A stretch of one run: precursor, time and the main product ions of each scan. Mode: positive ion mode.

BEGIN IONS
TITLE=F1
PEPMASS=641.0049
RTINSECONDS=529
152.999 595
174.071 571
204.770 880
265.873 488
276.153 559
302.306 559
329.071 511
342.119 523
355.972 523
440.960 606
443.882 606
472.848 690
481.979 619
522.004 642
541.229 999
541.966 606
597.485 690
602.027 701
618.947 725
622.011 523
638.795 701
641.010 511
END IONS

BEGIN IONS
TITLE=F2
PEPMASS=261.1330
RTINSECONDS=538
131.085 62
142.973 59
155.082 66
160.986 101
172.115 53
173.002 89
174.989 47
186.925 54
198.914 95
199.988 97
203.138 79
205.991 82
217.939 72
219.045 66
221.153 54
222.187 78
239.125 86
240.200 73
245.123 66
257.927 94
259.278 82
261.130 999
END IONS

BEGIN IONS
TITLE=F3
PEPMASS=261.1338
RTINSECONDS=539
128.981 62
131.001 73
143.996 66
147.078 46
181.957 62
189.009 94
203.139 83
210.003 81
216.970 77
220.931 42
223.045 48
238.031 62
246.031 78
256.950 46
259.137 80
259.288 74
261.130 999
END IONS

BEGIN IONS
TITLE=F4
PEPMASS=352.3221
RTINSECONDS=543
109.065 84
115.052 73
152.031 84
165.003 99
184.073 70
196.857 81
197.050 94
233.159 75
243.944 70
264.266 76
265.137 73
284.967 73
309.280 70
314.193 65
314.320 80
321.048 110
331.188 76
331.290 78
335.292 67
346.951 83
350.325 68
352.320 999
END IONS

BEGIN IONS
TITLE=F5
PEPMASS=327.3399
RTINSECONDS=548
102.091 375
106.084 408
169.942 368
184.206 315
221.144 408
240.234 263
248.911 315
250.868 250
262.928 329
267.265 283
268.961 250
271.192 513
277.107 263
278.942 309
282.276 986
282.309 250
283.011 309
286.305 256
303.286 296
312.323 276
325.213 999
327.340 979
END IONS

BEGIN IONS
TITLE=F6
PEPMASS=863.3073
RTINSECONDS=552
239.159 70
242.284 337
243.290 292
384.835 51
394.958 57
418.927 89
488.895 73
509.957 54
513.198 74
522.882 72
540.007 50
540.157 57
580.993 49
622.028 999
622.116 79
623.025 161
624.027 62
624.103 49
626.646 51
653.282 54
771.772 67
794.540 62
END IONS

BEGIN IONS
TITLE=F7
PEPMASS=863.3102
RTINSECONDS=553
206.036 58
242.282 391
243.288 146
244.292 57
246.084 46
370.909 45
378.749 47
387.208 45
398.887 50
406.274 50
446.167 50
477.990 58
482.076 46
493.283 51
541.003 47
618.913 58
622.028 999
622.389 61
623.026 217
624.034 74
728.987 46
856.216 60
END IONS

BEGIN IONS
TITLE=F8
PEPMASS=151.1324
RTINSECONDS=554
107.073 40
120.081 78
121.088 34
134.097 279
135.104 999
136.107 172
137.111 28
151.130 139
END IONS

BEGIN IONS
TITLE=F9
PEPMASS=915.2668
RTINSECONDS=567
156.951 39
158.962 34
262.925 42
294.240 999
295.243 110
296.254 32
443.790 29
458.978 41
495.314 45
552.011 33
583.000 42
594.934 42
594.992 29
641.565 38
644.015 166
645.009 62
646.018 34
646.322 35
771.756 32
793.995 29
832.983 47
865.710 31
END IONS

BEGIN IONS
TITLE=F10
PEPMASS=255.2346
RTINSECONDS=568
113.964 689
157.068 540
158.927 554
161.962 662
165.003 581
166.998 635
174.064 810
181.190 446
185.022 864
195.878 351
197.103 567
199.058 999
207.221 351
214.946 810
216.950 892
226.144 594
229.105 378
230.238 459
236.000 797
240.265 459
END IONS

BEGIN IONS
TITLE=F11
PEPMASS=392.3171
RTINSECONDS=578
105.038 122
130.999 105
136.007 120
149.021 111
154.918 122
162.941 124
177.091 113
187.028 109
216.921 103
228.921 105
233.068 111
239.948 139
328.992 130
331.234 113
340.021 135
342.952 113
347.107 124
366.932 120
366.968 111
371.775 141
380.269 163
392.313 999
END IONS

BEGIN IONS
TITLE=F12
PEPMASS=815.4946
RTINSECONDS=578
178.112 93
184.073 999
185.073 84
186.085 109
226.950 95
358.952 100
392.959 88
463.774 93
465.349 86
474.295 82
474.928 88
477.799 102
498.331 93
524.919 117
594.890 84
722.960 95
744.333 102
771.992 96
773.455 88
792.441 128
813.670 207
815.494 251
END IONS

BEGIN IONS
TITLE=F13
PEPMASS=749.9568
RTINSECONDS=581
115.075 256
129.052 252
184.073 231
220.169 294
234.181 235
269.226 260
343.217 222
366.149 374
394.329 269
398.247 256
406.288 231
432.907 277
534.883 231
564.751 227
587.116 269
692.330 222
705.932 248
706.462 319
706.995 222
707.451 218
746.982 269
749.952 999
END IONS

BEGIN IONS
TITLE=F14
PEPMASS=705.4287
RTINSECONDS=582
121.063 42
133.080 20
147.076 21
163.091 22
184.071 57
309.200 31
320.981 22
333.963 21
342.237 22
365.135 999
366.137 209
367.135 25
425.006 22
500.283 20
563.548 20
623.168 20
644.013 41
649.260 21
662.384 21
691.016 27
702.442 22
702.938 28
END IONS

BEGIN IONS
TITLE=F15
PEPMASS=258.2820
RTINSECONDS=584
105.068 82
137.062 32
167.144 65
168.054 42
173.154 119
174.014 85
197.908 44
214.920 62
228.139 66
232.928 33
238.996 47
250.938 53
251.064 55
256.262 108
256.299 312
258.279 999
END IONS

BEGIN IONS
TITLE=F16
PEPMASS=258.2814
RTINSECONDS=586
97.100 55
102.905 62
128.984 49
145.896 44
149.055 44
162.926 66
175.935 60
190.979 45
205.058 60
207.052 61
229.074 69
236.948 72
240.272 53
256.052 25
256.264 68
256.302 253
258.278 999
END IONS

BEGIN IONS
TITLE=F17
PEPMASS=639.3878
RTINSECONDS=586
165.072 111
197.083 115
209.122 111
221.136 109
267.212 109
284.980 156
320.247 122
333.138 130
337.101 117
337.186 109
341.205 661
342.207 107
346.977 102
467.971 122
485.289 173
543.900 98
573.853 98
596.829 102
608.388 126
615.329 109
637.470 109
639.379 999
END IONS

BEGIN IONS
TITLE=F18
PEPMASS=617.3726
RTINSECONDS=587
134.069 146
229.105 131
268.981 154
291.240 157
291.940 136
311.205 144
311.307 133
324.976 128
331.966 173
347.159 168
413.284 160
413.980 163
414.235 146
419.224 131
477.993 261
487.290 133
540.002 456
558.017 301
602.018 144
606.990 133
614.465 152
617.364 999
END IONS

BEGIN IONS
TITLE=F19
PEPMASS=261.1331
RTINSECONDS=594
147.890 41
148.901 66
166.946 77
169.979 70
203.141 126
214.917 65
222.183 69
259.280 169
261.131 999
END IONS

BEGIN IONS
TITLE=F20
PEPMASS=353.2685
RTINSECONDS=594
137.130 66
141.123 65
184.077 67
212.917 67
212.947 55
220.056 65
225.178 96
242.953 62
249.103 96
255.199 56
261.111 63
273.043 89
300.151 51
303.047 67
303.158 62
307.208 56
310.994 68
311.205 55
313.202 120
331.313 53
334.298 65
353.264 999
END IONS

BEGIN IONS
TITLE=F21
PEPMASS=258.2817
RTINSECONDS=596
95.085 64
119.089 82
127.883 85
129.953 63
133.045 82
145.946 72
155.188 92
156.891 79
166.076 61
168.059 79
171.143 58
177.009 69
199.049 85
200.199 58
211.891 116
219.227 108
235.044 74
240.264 95
256.262 76
256.302 150
258.279 999
END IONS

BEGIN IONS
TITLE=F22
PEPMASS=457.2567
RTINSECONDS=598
94.024 107
95.093 98
121.098 78
141.144 83
150.091 137
164.104 175
178.123 86
220.166 80
221.172 225
222.182 147
236.161 168
252.937 80
261.082 81
281.016 88
285.135 258
286.141 87
314.055 94
389.923 94
413.296 98
416.986 101
427.327 86
457.250 999
END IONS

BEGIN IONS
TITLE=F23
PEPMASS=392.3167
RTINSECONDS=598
113.096 88
154.940 78
163.022 74
174.960 90
181.960 90
209.954 86
210.098 126
247.044 107
250.002 90
256.944 80
265.263 77
292.998 80
294.926 107
313.209 80
330.995 86
336.244 98
357.084 101
388.270 83
389.306 75
390.218 91
390.301 110
392.312 999
END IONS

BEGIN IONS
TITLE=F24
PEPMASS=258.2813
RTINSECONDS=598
136.930 47
171.010 116
171.133 43
171.179 97
184.087 111
191.995 99
192.912 69
194.929 73
202.954 99
205.928 81
223.967 88
228.093 111
235.056 74
237.111 81
239.248 74
240.262 100
240.975 78
256.262 69
256.310 85
258.278 999
END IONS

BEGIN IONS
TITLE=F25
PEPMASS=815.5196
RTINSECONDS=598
125.001 61
135.002 60
184.073 999
194.094 57
264.269 52
280.153 59
281.914 54
287.988 82
329.241 49
404.975 71
486.846 63
514.023 52
516.115 54
560.671 54
567.473 57
616.193 56
643.880 50
700.928 59
732.909 52
769.121 76
771.899 60
813.680 140
END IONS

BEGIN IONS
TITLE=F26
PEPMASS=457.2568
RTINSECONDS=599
122.057 112
153.022 105
178.118 238
180.963 99
210.078 105
221.173 403
222.184 124
231.048 92
237.168 112
260.077 92
284.973 114
285.133 410
286.143 122
301.110 117
332.946 90
352.832 124
384.070 108
413.757 106
420.317 90
427.183 103
441.308 90
457.255 999
END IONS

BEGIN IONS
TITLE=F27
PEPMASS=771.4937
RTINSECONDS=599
141.050 77
184.073 65
200.104 51
206.002 61
216.926 66
226.950 60
300.903 77
353.263 51
360.878 51
361.918 54
431.248 55
470.924 55
494.928 68
510.303 62
518.844 53
520.845 50
554.801 54
597.845 65
635.329 57
645.351 58
703.887 52
771.483 999
END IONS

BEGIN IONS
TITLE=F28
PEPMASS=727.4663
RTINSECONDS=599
107.964 42
111.113 51
296.699 57
425.954 43
434.324 55
447.799 42
481.822 45
498.326 46
519.969 43
540.813 58
611.833 53
622.036 54
624.630 80
645.012 46
651.793 56
651.925 45
666.996 44
682.801 50
687.828 43
690.200 50
704.901 61
727.457 999
END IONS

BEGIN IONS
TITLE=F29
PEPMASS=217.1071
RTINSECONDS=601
129.998 87
131.001 86
132.905 66
174.999 120
175.956 40
191.152 72
194.099 81
199.105 75
199.190 38
214.920 86
217.105 999
END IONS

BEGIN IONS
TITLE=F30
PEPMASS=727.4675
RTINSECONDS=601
164.012 32
184.074 46
245.117 49
302.926 33
312.980 33
358.884 30
425.256 30
425.309 28
455.985 34
507.264 31
538.031 28
585.964 30
589.559 53
591.004 40
617.735 29
650.564 32
658.803 37
670.155 28
685.935 32
689.150 37
697.913 28
727.457 999
END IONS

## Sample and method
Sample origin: Streptococcus gordonii
Instrument: maXis
Sample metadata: material: biofilm extract
Title: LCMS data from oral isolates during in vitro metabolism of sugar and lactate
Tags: oral bacteria
MassIVE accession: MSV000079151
